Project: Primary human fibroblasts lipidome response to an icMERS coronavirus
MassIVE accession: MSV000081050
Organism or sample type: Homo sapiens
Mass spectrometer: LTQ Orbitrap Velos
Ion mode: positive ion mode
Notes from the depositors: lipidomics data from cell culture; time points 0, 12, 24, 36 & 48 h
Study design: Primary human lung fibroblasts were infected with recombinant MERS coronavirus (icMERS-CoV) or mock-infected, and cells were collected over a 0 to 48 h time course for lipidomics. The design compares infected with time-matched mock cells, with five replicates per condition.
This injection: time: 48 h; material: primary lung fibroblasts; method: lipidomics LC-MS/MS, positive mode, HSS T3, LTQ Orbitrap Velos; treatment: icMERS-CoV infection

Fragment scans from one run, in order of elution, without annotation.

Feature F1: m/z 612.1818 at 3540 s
data = {147.0654: 41, 149.0447: 239, 151.0412: 43, 167.0553: 40, 221.0841: 362, 222.0848: 101, 223.0806: 131, 225.0433: 33, 239.0948: 138, 240.0955: 42, 241.0912: 54, 266.9988: 77, 267.9981: 34, 268.9966: 53, 281.0510: 171, 282.0514: 80, 283.0479: 112, 285.0094: 227, 286.0098: 111, 287.0065: 186, 299.0618: 160, 300.0615: 70, 301.0587: 123, 346.9723: 40, 355.0698: 680, 356.0701: 476, 357.0673: 999, 400.9831: 55, 401.9849: 68, 402.9828: 156, 415.0361: 34, 416.0380: 46, 417.0346: 133, 420.9932: 67, 491.0543: 35}

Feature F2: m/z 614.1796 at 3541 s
data = {149.0446: 223, 150.0437: 45, 151.0415: 98, 221.0842: 268, 222.0846: 125, 223.0806: 239, 224.0819: 61, 239.0949: 84, 240.0954: 51, 241.0917: 101, 268.9967: 90, 281.0511: 75, 282.0528: 70, 283.0481: 171, 284.0485: 60, 285.0094: 125, 286.0098: 91, 287.0064: 242, 288.0064: 75, 289.0043: 63, 299.0619: 78, 300.0611: 75, 301.0588: 153, 302.0591: 55, 355.0699: 211, 356.0702: 317, 357.0672: 999, 358.0676: 518, 359.0650: 578, 402.9814: 120, 403.9826: 93, 404.9790: 134, 417.0352: 93, 418.0338: 63, 419.0316: 92, 422.9886: 46}

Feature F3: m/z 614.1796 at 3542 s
data = {223.0326: 40, 283.0432: 45, 355.0974: 223, 356.1047: 353, 357.1050: 999, 358.0815: 559, 359.0631: 557, 373.1080: 52, 375.1280: 36, 581.1932: 90, 597.2636: 51}

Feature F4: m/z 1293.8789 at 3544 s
data = {586.6090: 163, 588.7609: 80, 604.7407: 749, 611.7305: 76, 761.8962: 44, 766.8439: 132, 785.2795: 36, 810.6600: 149, 884.9335: 57, 928.9212: 144, 1015.5118: 57, 1062.0991: 74, 1090.9142: 999, 1120.0153: 96, 1163.9663: 41, 1175.9189: 49, 1220.0887: 59, 1224.0270: 73, 1275.8903: 49}

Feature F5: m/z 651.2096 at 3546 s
data = {145.1780: 62, 220.0940: 88, 221.2681: 52, 238.2259: 47, 293.3396: 63, 315.1356: 55, 351.2850: 97, 354.3734: 54, 367.3156: 99, 387.4413: 79, 394.3637: 113, 395.4254: 172, 396.4821: 51, 478.3124: 85, 506.4597: 70, 539.6343: 46, 547.5466: 51, 569.5097: 58, 572.9949: 50, 576.6241: 75, 587.0161: 47, 590.6826: 149, 591.6426: 224, 593.6547: 104, 594.7391: 56, 595.5903: 287, 597.8719: 63, 599.1473: 65, 615.8670: 166, 618.9663: 60, 624.5005: 69, 631.1742: 49, 631.9968: 93, 633.0131: 877, 633.8915: 999, 641.2433: 52}

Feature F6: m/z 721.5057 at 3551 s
data = {184.0836: 999, 185.1162: 195, 186.0795: 160, 275.2667: 95, 426.3588: 86, 484.7253: 109, 506.3602: 57, 533.7778: 37, 575.8674: 78, 580.5448: 228, 597.6643: 265, 606.9681: 89, 623.7495: 64, 666.0297: 100, 694.7879: 238, 702.9375: 60, 703.6036: 142}

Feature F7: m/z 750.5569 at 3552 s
data = {90.0873: 42, 95.0854: 78, 120.9660: 129, 146.9810: 112, 164.0078: 315, 164.9283: 39, 184.0731: 999, 185.0768: 177, 219.9411: 48, 223.9372: 37, 295.3350: 39, 297.9655: 37, 317.3339: 40, 384.4212: 36, 387.2902: 88, 412.2577: 58, 441.2376: 93, 441.2879: 37, 495.2430: 41, 587.5414: 156, 609.5164: 127, 626.5195: 89, 650.7401: 38, 707.4960: 462}

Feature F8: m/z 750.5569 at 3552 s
data = {183.9854: 527, 185.0181: 94, 361.2845: 58, 364.2713: 307, 387.3007: 98, 390.2815: 301, 392.3915: 116, 412.3469: 85, 459.4072: 38, 587.6595: 38, 609.5964: 100, 625.5862: 495, 626.6620: 347, 627.6594: 32, 663.5234: 162, 707.5580: 999, 732.5803: 95}

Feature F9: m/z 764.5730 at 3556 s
data = {102.1275: 999, 184.0733: 434, 185.0769: 143, 186.0775: 137, 236.2370: 75, 264.2681: 68, 387.2889: 41}

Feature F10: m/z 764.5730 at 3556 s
data = {184.0145: 999, 185.0044: 519, 186.0663: 409, 186.9745: 49, 264.3236: 185, 378.3527: 774, 387.3096: 245, 392.3550: 61, 404.4078: 40, 572.6985: 53, 579.7081: 189, 584.6611: 542, 586.6703: 67, 602.6856: 148, 623.6808: 74, 663.5063: 78, 664.6291: 165, 665.5497: 117, 705.7064: 46, 746.7156: 143}

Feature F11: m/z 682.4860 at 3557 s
data = {175.0341: 31, 179.0756: 31, 238.1436: 45, 344.2545: 32, 382.4527: 31, 397.4203: 43, 414.2540: 32, 422.5026: 31, 448.7372: 35, 482.6865: 52, 502.3961: 67, 536.5024: 88, 556.6735: 47, 558.7033: 33, 561.6318: 53, 562.6592: 229, 584.6429: 196, 591.1592: 37, 592.7972: 35, 596.6849: 38, 610.0233: 38, 619.6311: 52, 630.0254: 57, 634.7848: 33, 638.1904: 41, 646.8358: 36, 647.6249: 39, 661.1611: 34, 663.6420: 42, 664.8950: 618, 665.6689: 999}

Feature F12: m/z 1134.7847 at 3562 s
data = {612.7029: 52, 630.6936: 605, 648.7001: 116, 792.7684: 77, 954.8138: 163, 972.1815: 38, 972.8672: 110, 1116.8848: 999}

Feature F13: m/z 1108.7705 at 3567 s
data = {264.2878: 37, 586.7004: 36, 604.6877: 681, 622.7321: 118, 766.7017: 88, 784.8538: 54, 928.8670: 177, 946.2319: 36, 946.9347: 128, 1090.8668: 999}

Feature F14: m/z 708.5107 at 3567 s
data = {184.0736: 39, 440.2062: 39, 495.2662: 286, 496.2688: 628, 551.3289: 304, 552.3320: 999, 607.3906: 99, 608.3948: 658, 664.4590: 127}

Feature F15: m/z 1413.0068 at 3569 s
data = {506.1763: 329, 541.6270: 648, 731.4353: 999, 808.8381: 122, 809.7163: 598, 824.1848: 213, 857.0077: 183, 922.9420: 551, 1038.6343: 307, 1047.8115: 420, 1211.0355: 517, 1336.1218: 257, 1340.3009: 380, 1395.2864: 261, 1397.1268: 206}

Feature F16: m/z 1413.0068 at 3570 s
data = {748.9005: 494, 783.0200: 999, 786.9692: 788, 808.6881: 202, 828.9628: 289, 870.7931: 298, 872.8037: 640, 970.7336: 417, 1046.8824: 329, 1047.7982: 270, 1156.8967: 300, 1352.1112: 432, 1370.1418: 392, 1395.1069: 179, 1395.8185: 202}

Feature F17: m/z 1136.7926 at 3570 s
data = {630.7308: 161, 631.7057: 228, 632.7886: 271, 650.7938: 72, 793.8679: 51, 794.8072: 52, 812.8082: 51, 956.1593: 33, 956.8889: 123, 973.9004: 34, 974.8521: 106, 1118.9546: 999}

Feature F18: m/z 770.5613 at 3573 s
data = {184.0733: 999, 341.3050: 225, 629.5503: 302}

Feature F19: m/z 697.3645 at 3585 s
data = {305.3048: 194, 323.3123: 999, 340.0325: 253, 679.2248: 66, 680.3280: 676}

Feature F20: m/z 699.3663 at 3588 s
data = {165.1303: 30, 305.2988: 248, 306.3585: 93, 307.3292: 50, 323.3163: 789, 324.3152: 637, 325.3234: 477, 340.0150: 242, 341.0947: 121, 341.9957: 221, 680.3441: 102, 681.4128: 476, 682.3563: 999}

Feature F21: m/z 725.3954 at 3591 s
data = {361.3777: 107, 362.3798: 76, 364.3042: 474, 365.2906: 217, 386.2794: 67, 441.4182: 39, 578.7183: 35, 583.6060: 35, 584.6454: 62, 599.7031: 63, 600.6473: 615, 601.6747: 150, 605.7551: 117, 627.6593: 999, 666.6382: 397, 681.6031: 683, 682.6812: 361, 706.7313: 67, 707.6945: 118}

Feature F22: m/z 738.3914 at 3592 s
data = {184.0500: 230, 184.9887: 78, 186.0176: 56, 280.3012: 33, 361.3552: 260, 378.2814: 999, 400.4250: 82, 482.5807: 39, 597.6083: 134, 613.6574: 98, 614.6190: 448, 615.7162: 38, 663.5615: 60, 665.6349: 37, 679.6046: 231, 695.5562: 732, 720.6643: 178}

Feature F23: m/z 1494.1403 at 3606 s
data = {605.7306: 375, 606.6020: 744, 607.7078: 363, 707.7031: 88, 718.7055: 56, 719.6478: 30, 732.7374: 53, 733.6815: 221, 734.6210: 849, 735.2429: 59, 745.6016: 56, 746.7031: 229, 747.6753: 414, 748.6769: 405, 760.7443: 999, 761.7167: 86, 762.6909: 39, 774.6702: 299, 775.7860: 226, 776.8996: 65, 786.6312: 35, 790.8358: 33, 943.8346: 103, 944.6085: 61, 1435.2552: 84}

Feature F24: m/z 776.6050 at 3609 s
data = {184.0046: 999, 185.0052: 230, 186.0086: 70, 385.3384: 82, 392.3340: 247, 635.6544: 42, 652.6454: 47, 732.6972: 76, 733.6410: 227, 758.6749: 54}

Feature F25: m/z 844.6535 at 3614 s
data = {184.0234: 61, 659.7115: 999, 703.8218: 43, 785.6860: 212, 786.6903: 136, 801.7034: 37, 826.9067: 30}

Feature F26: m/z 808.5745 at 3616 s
data = {146.9818: 238, 184.0733: 999, 603.5341: 138, 625.5156: 393, 749.5070: 204, 808.5806: 125}

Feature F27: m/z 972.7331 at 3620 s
data = {630.6497: 716, 648.6885: 152, 792.8990: 47, 810.7690: 58, 954.7958: 999}

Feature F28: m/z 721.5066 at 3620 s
data = {184.0733: 999, 185.0768: 157, 186.0774: 36, 371.0466: 198}

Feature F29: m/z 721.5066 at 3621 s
data = {184.0151: 999, 184.9970: 124, 186.0240: 37, 371.0903: 412, 580.6609: 223}

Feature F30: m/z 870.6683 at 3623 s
data = {184.0627: 53, 684.9108: 44, 685.7563: 999, 729.6713: 76, 810.7730: 84, 811.7253: 113, 812.7467: 274, 827.7336: 74, 852.6409: 85}

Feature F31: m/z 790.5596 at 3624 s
data = {124.9997: 36, 167.9796: 52, 184.0733: 999, 185.0769: 239, 186.0777: 153, 262.2531: 131, 264.2683: 62, 441.2372: 50, 506.2618: 62, 649.5157: 43, 747.4904: 37}

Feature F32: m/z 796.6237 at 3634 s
data = {184.0308: 999, 184.9633: 53, 613.6422: 95, 655.6585: 942, 737.6440: 505}

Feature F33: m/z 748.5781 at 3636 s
data = {184.0296: 694, 184.9877: 49, 605.7231: 96, 606.7097: 175, 607.6773: 999, 624.7387: 33}

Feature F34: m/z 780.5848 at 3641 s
data = {91.0539: 30, 93.0696: 34, 95.0853: 52, 109.1011: 30, 119.0854: 35, 121.1013: 37, 146.9819: 48, 184.0735: 286, 292.3001: 34, 294.3156: 40, 295.3188: 39, 387.2895: 406, 388.2928: 762, 389.2966: 530, 390.2767: 183, 391.3207: 999, 392.2921: 110, 393.2960: 146, 394.2983: 79, 417.3357: 39, 597.4832: 74, 639.5717: 299, 721.4770: 48}

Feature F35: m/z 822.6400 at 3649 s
data = {183.9794: 431, 184.9842: 30, 639.6036: 73, 681.6705: 999, 763.6195: 356}

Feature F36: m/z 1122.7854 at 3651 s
data = {600.7562: 34, 618.7155: 618, 636.6639: 60, 780.7476: 89, 798.4995: 40, 942.9376: 155, 960.2566: 32, 960.9929: 110, 1103.9418: 49, 1104.9493: 999}

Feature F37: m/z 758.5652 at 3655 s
data = {184.0222: 999, 617.7312: 173, 634.7247: 40, 698.6644: 96, 699.7183: 142}

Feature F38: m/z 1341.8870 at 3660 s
data = {392.3491: 110, 506.3475: 148, 567.4361: 288, 632.7894: 213, 651.6827: 311, 654.4590: 287, 666.4485: 104, 684.7127: 174, 692.2590: 139, 715.2943: 197, 772.8799: 201, 782.8076: 268, 783.8624: 201, 795.8870: 257, 797.0390: 205, 819.9684: 163, 830.8307: 130, 855.2457: 145, 855.8729: 275, 942.0557: 133, 956.9589: 233, 958.9438: 999, 973.4409: 319, 976.9663: 152, 1120.9574: 113, 1127.8390: 157, 1138.9222: 243, 1161.9796: 436, 1179.2053: 590, 1179.8995: 292, 1225.1904: 95, 1283.0720: 211, 1311.6411: 197, 1323.2406: 507, 1324.1697: 843, 1325.0178: 335}

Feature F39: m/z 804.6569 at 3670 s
data = {184.0259: 98, 387.3051: 38, 390.3530: 49, 392.3289: 999, 413.3521: 416, 414.3771: 30, 418.3774: 147, 420.4981: 37, 446.4698: 44, 536.4008: 33, 605.6603: 131, 619.6666: 400, 624.8148: 50, 663.7452: 113, 745.6863: 218, 746.7062: 327, 760.6913: 45, 761.6942: 172, 762.7084: 37, 786.7267: 211}

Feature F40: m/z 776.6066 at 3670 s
data = {120.9661: 41, 164.0082: 115, 184.0733: 999, 185.0767: 225, 186.0773: 77, 613.5542: 34, 635.5370: 82, 651.5890: 33, 652.6008: 51, 733.5124: 287}
